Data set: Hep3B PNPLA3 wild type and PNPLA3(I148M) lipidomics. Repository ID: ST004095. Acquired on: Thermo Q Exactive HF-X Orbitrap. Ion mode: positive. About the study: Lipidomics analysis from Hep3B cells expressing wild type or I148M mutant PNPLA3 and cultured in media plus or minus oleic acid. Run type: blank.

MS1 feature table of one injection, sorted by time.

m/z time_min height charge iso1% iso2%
805.6075 17.37 1.7e5 - - -
241.1223 17.37 1.3e5 - - -
207.1590 17.37 1.3e5 - - -
374.3019 17.37 1.2e5 - - -
302.7910 17.37 1.2e5 - - -
302.1961 17.37 1.2e5 - - -
684.2029 17.38 1.1e5 - - -
241.2160 17.40 1.4e5 - - -
547.2883 17.40 1.2e5 - - -
211.1690 17.40 1.0e5 - - -
281.1729 17.40 1.0e5 - - -
321.2404 17.40 9.1e4 - - -
775.6737 17.40 8.6e4 - - -
909.2572 17.41 1.2e5 - - -
447.3446 17.41 1.0e5 - - -
218.1077 17.41 9.4e4 - - -
304.1753 17.41 9.3e4 - - -
982.8915 17.43 1.7e5 - - -
257.1361 17.43 1.7e5 - - -
327.2513 17.43 1.3e5 - - -
646.6328 17.43 1.2e5 - - -
742.6817 17.43 1.1e5 - - -
577.5129 17.43 1.1e5 - - -
299.2215 17.43 9.9e4 - - -
533.2297 17.43 9.1e4 - - -
671.6367 17.44 1.3e5 - - -
457.3496 17.44 1.1e5 - - -
592.5663 17.44 1.1e5 - - -
549.4814 17.44 1.1e5 - - -
228.0735 17.44 1.1e5 - - -
314.2686 17.46 1.1e5 - - -
287.0805 17.46 9.9e4 - - -
408.3083 17.46 9.4e4 - - -
213.0045 17.47 1.7e5 - - -
433.3304 17.47 9.3e4 - - -
243.0193 17.47 9.1e4 - - -
355.2821 17.49 1.9e5 - - -
341.3159 17.49 1.8e5 - - -
470.3499 17.49 1.2e5 - - -
389.2509 17.49 1.2e5 - - -
338.2667 17.49 1.1e5 - - -
241.1796 17.49 1.1e5 - - -
608.3873 17.49 1.0e5 - - -
305.2683 17.49 9.1e4 - - -
1263.1883 17.50 1.6e5 - - -
864.6244 17.50 1.4e5 - - -
983.8133 17.50 9.6e4 - - -
748.6829 17.52 1.4e5 - - -
275.1173 17.52 1.2e5 - - -
259.2055 17.52 1.2e5 - - -
444.1861 17.52 1.2e5 - - -
704.5432 17.52 1.1e5 - - -
482.3241 17.52 1.1e5 - - -
621.6281 17.52 1.0e5 - - -
1043.9434 17.52 9.9e4 - - -
216.1594 17.53 1.5e5 - - -
1022.8337 17.53 1.5e5 - - -
741.5773 17.53 1.4e5 - - -
496.3851 17.53 1.1e5 - - -
735.6382 17.53 1.1e5 - - -
308.2791 17.53 1.0e5 - - -
204.1229 17.53 1.0e5 - - -
302.1960 17.55 1.2e5 - - -
650.6634 17.55 1.1e5 - - -
233.1534 17.55 1.1e5 - - -
564.3584 17.56 1.5e5 - - -
586.4524 17.56 1.2e5 - - -
255.1952 17.56 1.1e5 - - -
464.3573 17.56 1.0e5 - - -
564.5347 17.56 9.4e4 - - -
726.4619 17.58 1.2e5 - - -
567.4766 17.58 1.1e5 - - -
709.5138 17.58 1.1e5 - - -
1264.1130 17.59 1.6e5 1 85 -
272.2218 17.59 1.2e5 - - -
284.2945 17.59 1.1e5 - - -
314.1464 17.59 1.1e5 - - -
353.2488 17.59 8.2e4 - - -
425.3651 17.60 1.1e5 - - -
581.5722 17.60 1.0e5 - - -
493.4736 17.64 1.4e5 - - -
762.5558 17.64 1.3e5 - - -
693.6873 17.65 1.5e5 - - -
327.2012 17.65 1.5e5 - - -
255.2316 17.65 1.2e5 - - -
505.5103 17.65 1.1e5 - - -
399.3080 17.65 1.1e5 - - -
1056.2974 17.65 9.0e4 - - -
377.3257 17.65 8.5e4 - - -
277.2159 17.67 1.5e5 - - -
691.6104 17.67 1.1e5 - - -
232.1807 17.67 1.1e5 - - -
470.3500 17.67 9.2e4 - - -
560.5213 17.67 7.9e4 - - -
609.6031 17.68 1.5e5 - - -
759.7147 17.68 1.3e5 - - -
616.4627 17.68 1.3e5 - - -
909.2572 17.68 1.2e5 - - -
558.4211 17.68 1.2e5 - - -
285.1693 17.70 1.2e5 - - -
483.2711 17.70 1.2e5 - - -
982.2768 17.70 1.2e5 - - -
241.1223 17.70 1.0e5 - - -
552.2438 17.71 1.6e5 - - -
266.1382 17.71 1.1e5 - - -
269.0742 17.73 1.2e5 - - -
274.2011 17.73 1.0e5 - - -
239.1275 17.73 8.4e4 - - -
717.6692 17.74 1.2e5 - - -
272.2582 17.74 1.1e5 - - -
792.6016 17.74 1.1e5 - - -
288.2531 17.74 1.1e5 - - -
1025.9353 17.74 9.2e4 - - -
310.3102 17.74 8.7e4 - - -
250.1783 17.74 8.1e4 - - -
801.7267 17.76 1.2e5 - - -
308.2429 17.76 1.0e5 - - -
372.3213 17.76 1.0e5 - - -
305.2684 17.76 9.9e4 - - -
230.1386 17.76 9.1e4 - - -
745.6957 17.77 1.8e5 - - -
542.4260 17.77 1.2e5 - - -
319.2841 17.77 1.1e5 - - -
248.1239 17.77 1.0e5 - - -
243.0192 17.77 9.4e4 - - -
602.4738 17.77 9.3e4 - - -
821.6031 17.77 9.2e4 - - -
1043.9476 17.77 8.6e4 - - -
218.1076 17.77 8.5e4 - - -
299.2581 17.77 8.4e4 - - -
815.7787 17.79 1.2e5 - - -
444.1862 17.79 1.1e5 - - -
275.2003 17.79 9.7e4 - - -
291.2526 17.79 8.8e4 - - -
432.2377 17.79 8.1e4 - - -
710.6931 17.80 1.6e5 - - -
533.5412 17.80 1.3e5 - - -
413.3239 17.80 1.2e5 - - -
864.6249 17.80 1.1e5 - - -
235.1005 17.80 1.0e5 - - -
762.5563 17.80 1.0e5 - - -
280.2633 17.80 9.5e4 - - -
1030.9275 17.80 9.1e4 - - -
740.7027 17.81 1.6e5 - - -
513.3038 17.81 1.1e5 - - -
291.2721 17.81 9.1e4 - - -
704.5431 17.81 8.9e4 - - -
996.9140 17.83 1.9e5 - - -
539.4464 17.83 1.2e5 - - -
281.2950 17.83 1.1e5 - - -
268.1754 17.83 9.4e4 - - -
617.6332 17.83 8.3e4 - - -
646.6320 17.84 1.4e5 - - -
271.1691 17.84 1.2e5 - - -
425.3651 17.84 1.2e5 - - -
302.7909 17.84 9.4e4 - - -
327.2515 17.86 1.3e5 - - -
392.2874 17.86 1.2e5 - - -
758.6137 17.86 1.0e5 - - -
214.4913 17.87 1.8e5 - - -
623.5016 17.87 1.3e5 - - -
226.0120 17.87 9.9e4 - - -
260.1535 17.87 7.9e4 - - -
1229.3458 17.89 1.8e5 1 103 90
701.5470 17.89 1.6e5 - - -
496.3846 17.89 1.2e5 - - -
299.2581 17.89 1.1e5 - - -
281.1726 17.89 1.1e5 - - -
909.2575 17.89 1.0e5 - - -
271.1901 17.89 1.0e5 - - -
231.1590 17.89 9.7e4 - - -
299.1099 17.89 8.6e4 - - -
257.1735 17.89 8.3e4 - - -
233.1534 17.90 1.2e5 - - -
592.5665 17.90 1.2e5 - - -
577.5128 17.90 1.1e5 - - -
1022.8342 17.90 9.3e4 - - -
663.4215 17.90 8.6e4 - - -
701.6904 17.92 1.6e5 - - -
314.2685 17.92 1.4e5 - - -
266.1384 17.92 1.1e5 - - -
564.5352 17.92 9.8e4 - - -
372.3214 17.92 9.8e4 - - -
399.3081 17.92 9.7e4 - - -
719.6161 17.92 8.3e4 - - -
213.1482 17.93 1.3e5 - - -
204.1230 17.93 1.1e5 - - -
464.3573 17.93 1.0e5 - - -
586.4529 17.93 9.4e4 - - -
784.7294 17.93 8.9e4 - - -
751.6330 17.95 1.2e5 - - -
322.2716 17.95 1.0e5 - - -
273.0620 17.95 1.0e5 - - -
314.1466 17.95 9.5e4 - - -
267.1951 17.96 1.6e5 - - -
620.5981 17.96 1.3e5 - - -
244.1543 17.96 1.2e5 - - -
277.2160 17.96 1.1e5 - - -
353.2488 17.96 8.6e4 - - -
294.2426 17.98 1.3e5 - - -
483.2719 17.98 1.2e5 - - -
792.6021 17.98 1.1e5 - - -
327.2012 17.99 1.2e5 - - -
709.5159 17.99 1.1e5 - - -
252.1805 17.99 1.1e5 - - -
647.5586 18.01 1.5e5 - - -
991.8683 18.01 1.3e5 - - -
617.6339 18.01 1.1e5 - - -
248.1239 18.01 9.6e4 - - -
407.3334 18.01 9.4e4 - - -
304.1752 18.01 9.3e4 - - -
231.1201 18.01 8.9e4 - - -
225.1847 18.01 8.6e4 - - -
1294.1643 18.02 1.6e5 1 103 -
714.6892 18.02 1.2e5 - - -
253.1795 18.02 1.2e5 - - -
258.2062 18.02 1.1e5 - - -
528.4374 18.02 1.1e5 - - -
271.1901 18.02 9.5e4 - - -
321.2044 18.02 9.4e4 - - -
722.5273 18.04 1.4e5 - - -
492.3658 18.04 1.4e5 - - -
291.2724 18.04 9.6e4 - - -
492.8842 18.05 8.9e4 - - -
508.9966 18.05 8.7e4 - - -
308.2430 18.07 1.2e5 - - -
291.2530 18.07 1.1e5 - - -
311.2944 18.07 1.0e5 - - -
287.0806 18.07 9.6e4 - - -
540.4110 18.07 9.0e4 - - -
748.6823 18.08 1.5e5 - - -
260.1855 18.10 1.2e5 - - -
428.3848 18.10 1.1e5 - - -
647.6259 18.10 1.1e5 - - -
558.4209 18.10 9.8e4 - - -
259.2056 18.10 7.7e4 - - -
211.1691 18.11 1.1e5 - - -
496.3850 18.11 1.0e5 - - -
572.4378 18.11 9.8e4 - - -
369.2980 18.11 9.5e4 - - -
386.1960 18.11 9.3e4 - - -
542.4262 18.11 9.0e4 - - -
1014.9405 18.11 8.7e4 - - -
299.2581 18.13 1.2e5 - - -
681.6856 18.13 9.7e4 - - -
452.3575 18.13 9.6e4 - - -
227.1639 18.13 9.2e4 - - -
623.5402 18.13 8.8e4 - - -
216.1957 18.14 1.7e5 - - -
523.4517 18.14 1.3e5 - - -
560.5205 18.14 1.3e5 - - -
233.1535 18.14 1.1e5 - - -
235.1007 18.14 8.5e4 - - -
447.3445 18.16 1.3e5 - - -
203.0590 18.16 1.3e5 - - -
493.4737 18.16 1.3e5 - - -
748.6645 18.16 1.3e5 - - -
243.0193 18.16 1.1e5 - - -
430.3644 18.16 1.0e5 - - -
258.2066 18.16 9.3e4 - - -
209.1171 18.16 8.4e4 - - -
701.5471 18.17 1.6e5 - - -
432.2380 18.17 1.1e5 - - -
463.3536 18.17 1.1e5 - - -
823.7131 18.17 1.0e5 - - -
319.2842 18.17 1.0e5 - - -
413.3239 18.17 1.0e5 - - -
761.6486 18.17 8.7e4 - - -
609.6034 18.19 1.2e5 - - -
269.0742 18.19 1.0e5 - - -
980.2784 18.19 1.0e5 - - -
358.2952 18.19 1.0e5 - - -
228.0736 18.19 8.2e4 - - -
1007.9435 18.20 1.3e5 - - -
305.2683 18.20 1.1e5 - - -
430.9137 18.22 1.4e5 - - -
388.3420 18.22 1.0e5 - - -
540.4108 18.22 9.8e4 - - -
225.1960 18.22 7.8e4 - - -
701.6905 18.23 1.5e5 - - -
372.3212 18.23 1.3e5 - - -
751.6332 18.23 1.3e5 - - -
762.5567 18.23 1.0e5 - - -
281.2950 18.23 1.0e5 - - -
316.2482 18.23 9.1e4 - - -
309.2269 18.25 1.6e5 - - -
433.3303 18.25 1.0e5 - - -
719.6159 18.25 9.0e4 - - -
213.1849 18.25 8.5e4 - - -
214.4923 18.26 1.8e5 - - -
1887.5126 18.26 1.3e5 - - -
353.1359 18.26 1.1e5 - - -
291.2722 18.26 1.0e5 - - -
372.3472 18.26 9.8e4 - - -
607.5451 18.28 1.5e5 - - -
272.2582 18.28 1.2e5 - - -
250.1781 18.28 1.1e5 - - -
271.2267 18.28 9.8e4 - - -
255.1952 18.29 1.2e5 - - -
464.3572 18.29 1.2e5 - - -
821.6028 18.29 1.1e5 - - -
369.3112 18.29 1.1e5 - - -
284.2947 18.30 1.4e5 - - -
533.5413 18.30 1.2e5 - - -
408.3322 18.30 1.1e5 - - -
267.1584 18.30 8.8e4 - - -
616.4898 18.32 1.4e5 - - -
949.9177 18.32 1.2e5 - - -
259.2056 18.32 1.1e5 - - -
229.1046 18.32 1.0e5 - - -
311.2944 18.32 1.0e5 - - -
498.3992 18.32 1.0e5 - - -
681.6857 18.32 9.8e4 - - -
203.0590 18.32 9.1e4 - - -
478.3164 18.33 1.3e5 - - -
313.2364 18.33 1.2e5 - - -
283.2630 18.35 1.4e5 - - -
1041.9280 18.35 1.3e5 - - -
425.3649 18.35 1.3e5 - - -
308.2430 18.35 1.2e5 - - -
586.4525 18.35 1.1e5 - - -
293.2097 18.35 9.9e4 - - -
408.3084 18.35 9.5e4 - - -
281.2107 18.35 8.7e4 - - -
312.9883 18.35 8.5e4 - - -
399.3081 18.36 1.1e5 - - -
280.2634 18.36 1.1e5 - - -
377.3257 18.36 9.6e4 - - -
267.2318 18.36 8.9e4 - - -
712.6441 18.38 1.7e5 - - -
288.2532 18.38 1.5e5 - - -
987.8892 18.38 1.4e5 - - -
270.2426 18.38 1.2e5 - - -
308.2794 18.38 1.1e5 - - -
572.4369 18.38 9.4e4 - - -
704.5424 18.38 8.9e4 - - -
1043.9467 18.39 1.2e5 - - -
1030.9302 18.39 1.1e5 - - -
542.4260 18.39 1.1e5 - - -
255.2318 18.39 1.0e5 - - -
248.1240 18.39 8.9e4 - - -
671.6364 18.39 7.7e4 - - -
701.6904 18.41 1.8e5 - - -
209.1535 18.41 1.6e5 - - -
966.8671 18.41 1.2e5 - - -
558.4214 18.41 1.2e5 - - -
225.1484 18.41 1.1e5 - - -
560.5207 18.41 1.0e5 - - -
444.1863 18.41 9.4e4 - - -
252.1229 18.41 8.5e4 - - -
260.1533 18.42 1.3e5 - - -
528.4376 18.42 1.1e5 - - -
695.6438 18.42 8.6e4 - - -
246.1699 18.44 1.6e5 - - -
314.2687 18.44 1.5e5 - - -
273.0620 18.44 1.3e5 - - -
535.5025 18.44 1.1e5 - - -
607.5454 18.44 1.0e5 - - -
302.2324 18.44 9.9e4 - - -
552.4862 18.44 8.9e4 - - -
407.3335 18.44 8.8e4 - - -
784.7293 18.44 8.8e4 - - -
353.1358 18.44 8.5e4 - - -
588.5522 18.45 1.4e5 - - -
247.1045 18.47 1.4e5 - - -
660.5162 18.47 1.3e5 - - -
547.0718 18.47 1.2e5 - - -
651.5720 18.47 1.2e5 - - -
492.8841 18.47 1.1e5 - - -
1962.5354 18.48 1.7e5 - - -
1007.9434 18.48 1.2e5 - - -
1013.9301 18.50 1.4e5 - - -
616.4631 18.50 1.2e5 - - -
207.1590 18.50 1.2e5 - - -
204.1230 18.50 1.0e5 - - -
457.3496 18.50 9.9e4 - - -
322.2717 18.50 9.0e4 - - -
266.1728 18.50 8.9e4 - - -
267.1951 18.51 1.4e5 - - -
223.1691 18.51 1.2e5 - - -
297.2788 18.51 7.7e4 - - -
216.1957 18.53 1.6e5 - - -
321.2403 18.53 1.1e5 - - -
208.1331 18.53 7.9e4 - - -
682.4868 18.54 1.4e5 - - -
235.1692 18.54 1.2e5 - - -
408.3087 18.54 8.1e4 - - -
269.0743 18.56 1.4e5 - - -
302.1960 18.56 1.4e5 - - -
595.5086 18.56 1.3e5 - - -
247.0924 18.56 1.3e5 - - -
271.2266 18.56 1.2e5 - - -
216.1594 18.56 1.2e5 - - -
966.8669 18.56 1.2e5 - - -
316.2480 18.56 9.4e4 - - -
272.2583 18.56 9.0e4 - - -
327.2517 18.57 1.4e5 - - -
255.1952 18.57 1.3e5 - - -
646.6328 18.57 1.2e5 - - -
609.6030 18.57 1.2e5 - - -
